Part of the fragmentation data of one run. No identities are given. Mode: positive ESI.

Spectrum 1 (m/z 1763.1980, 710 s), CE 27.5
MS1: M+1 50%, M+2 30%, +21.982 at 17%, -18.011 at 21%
[146.982,214];[653.551,120];[675.534,1000];[676.539,310];[775.531,83];[799.525,405];[800.527,191];[858.599,327];[859.604,201];[1643.789,96]

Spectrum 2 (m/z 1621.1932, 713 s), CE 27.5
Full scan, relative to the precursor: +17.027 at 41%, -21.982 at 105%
[146.982,966];[184.074,1000];[625.521,454];[651.537,708];[652.542,381];[675.540,264];[749.510,330];[775.524,372];[809.591,285];[835.613,355]

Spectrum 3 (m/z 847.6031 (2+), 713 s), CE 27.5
[146.982,250];[184.074,1000];[185.077,83];[664.536,894];[681.294,92];[788.536,377];[847.600,108]

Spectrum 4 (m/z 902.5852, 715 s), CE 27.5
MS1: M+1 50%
[86.097,284];[91.953,104];[146.982,841];[491.251,48];[629.552,189];[651.534,1000];[775.527,377];[834.599,226]

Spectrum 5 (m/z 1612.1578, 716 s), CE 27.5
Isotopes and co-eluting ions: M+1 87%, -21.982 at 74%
[146.982,127];[184.074,1000];[311.428,61];[396.250,63];[415.612,70];[647.320,79];[652.542,69];[1101.443,81];[1446.905,77];[1499.076,84]

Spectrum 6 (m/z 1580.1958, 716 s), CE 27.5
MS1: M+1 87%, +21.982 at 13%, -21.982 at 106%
[146.982,793];[184.074,857];[563.546,380];[651.537,881];[675.540,424];[676.540,262];[709.517,1000];[768.600,552];[775.537,573];[834.610,293]

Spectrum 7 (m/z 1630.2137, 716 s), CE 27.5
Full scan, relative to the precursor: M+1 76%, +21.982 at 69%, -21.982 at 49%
[146.982,215];[169.852,125];[184.074,1000];[205.072,125];[228.066,121];[236.332,116];[341.220,119];[520.634,163];[1088.784,202];[1096.939,172]

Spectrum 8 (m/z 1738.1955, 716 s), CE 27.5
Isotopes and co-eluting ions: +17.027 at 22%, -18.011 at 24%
[146.982,338];[594.122,224];[625.521,219];[651.536,569];[675.530,1000];[676.542,548];[775.532,292];[799.533,412];[834.599,256];[1201.544,229]

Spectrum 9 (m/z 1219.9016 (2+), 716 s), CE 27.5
[651.538,638];[675.535,1000];[676.546,365];[709.522,503];[768.597,337];[775.543,319];[776.536,255];[799.527,523];[834.608,312];[858.607,352]

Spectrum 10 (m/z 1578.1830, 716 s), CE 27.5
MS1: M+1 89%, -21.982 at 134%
[146.981,643];[148.260,236];[184.074,339];[346.806,280];[476.658,448];[630.018,427];[654.874,306];[675.537,1000];[683.507,787];[827.320,361]

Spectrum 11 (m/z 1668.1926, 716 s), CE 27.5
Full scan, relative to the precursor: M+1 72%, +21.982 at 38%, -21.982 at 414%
[146.982,723];[464.184,295];[488.103,314];[519.269,385];[608.045,339];[649.520,403];[651.533,707];[675.542,1000];[773.522,379];[858.607,353]

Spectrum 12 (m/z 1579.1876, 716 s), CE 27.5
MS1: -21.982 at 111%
[146.982,917];[148.101,391];[184.074,466];[192.891,409];[386.715,424];[537.521,489];[675.535,1000];[1055.270,580];[1067.815,589];[1354.309,629]

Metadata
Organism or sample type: Mus musculus
Acquired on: Thermo Q Exactive Orbitrap
Sample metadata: material: blood plasma; medium: high-fat diet; treatment: dimethyl fumarate; sample source: Plasma; chromatography: Reversed phase; Thermo Acclaim C30 (150 x 2.1mm,3um); diet: HFD
Project: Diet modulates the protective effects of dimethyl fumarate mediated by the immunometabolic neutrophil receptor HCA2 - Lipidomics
